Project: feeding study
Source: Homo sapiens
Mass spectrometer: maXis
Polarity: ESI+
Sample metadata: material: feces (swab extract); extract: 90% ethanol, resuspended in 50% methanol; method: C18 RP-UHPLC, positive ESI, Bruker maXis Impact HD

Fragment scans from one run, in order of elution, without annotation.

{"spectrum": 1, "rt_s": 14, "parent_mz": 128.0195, "peaks": [[110.9743,0.05],[96.0456,0.06],[95.0623,0.12],[84.9600,0.24],[84.0813,1.00],[82.0649,0.14],[70.0673,0.06]]}

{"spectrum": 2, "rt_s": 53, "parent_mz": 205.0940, "peaks": [[170.0589,0.21],[159.0916,0.09],[147.0618,0.09],[146.0597,0.93],[144.0805,0.39],[143.0718,0.45],[142.0651,0.18],[132.0811,0.42],[130.0640,0.13],[119.0681,0.13],[118.0652,1.00],[117.0593,0.15],[115.0554,0.18],[91.0537,0.09]]}

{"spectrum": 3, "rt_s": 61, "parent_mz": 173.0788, "peaks": [[132.0026,0.04],[127.0950,0.16],[126.0918,1.00],[122.0196,0.06],[104.0071,0.04],[98.0979,0.14],[80.9930,0.03],[69.0334,0.08]]}

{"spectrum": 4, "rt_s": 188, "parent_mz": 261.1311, "peaks": [[261.1299,1.00],[259.1148,0.21],[187.0270,0.08],[169.0168,0.06],[159.0439,0.06],[137.0980,0.07],[129.0921,0.08],[123.0814,0.12],[120.0766,0.06],[98.9744,0.13],[70.0672,0.06]]}

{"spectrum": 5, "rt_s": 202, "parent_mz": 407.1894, "peaks": [[407.1885,1.00],[350.1931,0.02],[349.1848,0.31],[277.1430,0.03],[254.1300,0.02],[237.1120,0.04],[207.0314,0.03],[195.1021,0.03],[193.0813,0.03],[192.0779,0.03],[176.0807,0.02],[163.0010,0.03],[156.0778,0.03],[135.0805,0.04]]}

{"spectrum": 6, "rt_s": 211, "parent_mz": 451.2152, "peaks": [[451.2157,1.00],[449.2396,0.02],[435.2238,0.02],[394.2153,0.06],[393.2098,0.34],[279.1207,0.02],[267.1615,0.03],[265.1436,0.02],[237.1100,0.02],[233.0710,0.02],[223.0938,0.03],[209.0832,0.02],[191.0646,0.02],[120.0810,0.04]]}

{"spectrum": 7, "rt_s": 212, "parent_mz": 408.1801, "peaks": [[408.1792,0.37],[347.1766,0.02],[313.1812,0.02],[252.0862,0.02],[214.1039,0.02],[213.1055,0.05],[212.1027,1.00],[195.0622,0.02],[184.0712,0.38],[175.0300,0.02],[144.1013,0.02],[139.0087,0.02],[120.0796,0.02],[84.0814,0.02]]}

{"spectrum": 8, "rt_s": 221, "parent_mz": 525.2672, "peaks": [[525.2676,1.00],[413.1844,0.10],[412.1836,0.46],[402.2056,0.06],[377.1460,0.09],[349.1511,0.25],[335.1268,0.05],[307.1354,0.07],[306.1456,0.23],[265.1296,0.07],[223.1076,0.13],[220.1081,0.09],[206.0804,0.06],[126.0562,0.05]]}

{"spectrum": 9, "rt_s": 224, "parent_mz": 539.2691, "peaks": [[539.2680,1.00],[482.2635,0.04],[481.2638,0.15],[293.1376,0.01],[267.1584,0.01],[237.1103,0.01],[209.0762,0.01],[123.0431,0.01]]}

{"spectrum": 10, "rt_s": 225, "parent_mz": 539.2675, "peaks": [[539.2681,1.00],[482.2701,0.02],[481.2631,0.18],[430.3293,0.03],[297.1318,0.02],[295.1542,0.04],[295.1204,0.02],[285.1327,0.01],[279.1200,0.02],[267.1212,0.03],[235.0896,0.02],[197.0756,0.02],[181.0526,0.02],[123.0424,0.01]]}

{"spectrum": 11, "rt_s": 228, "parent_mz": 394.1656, "peaks": [[394.1639,0.31],[209.0736,0.03],[199.0905,0.03],[198.0866,0.41],[181.0783,0.08],[180.0768,1.00],[153.0485,0.04],[152.0841,0.05],[152.0455,0.22],[125.0350,0.04],[124.0515,0.06],[123.0807,0.03],[120.0824,0.04],[82.0289,0.03]]}

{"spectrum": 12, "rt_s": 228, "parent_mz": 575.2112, "peaks": [[575.2109,0.36],[573.3243,0.15],[572.3234,1.00],[571.3225,0.10],[570.3164,0.03],[345.1523,0.03],[329.1583,0.08],[329.1248,0.02],[321.1365,0.02],[271.1143,0.03],[268.1603,0.03],[267.1572,0.16],[255.1235,0.02],[249.1136,0.02]]}
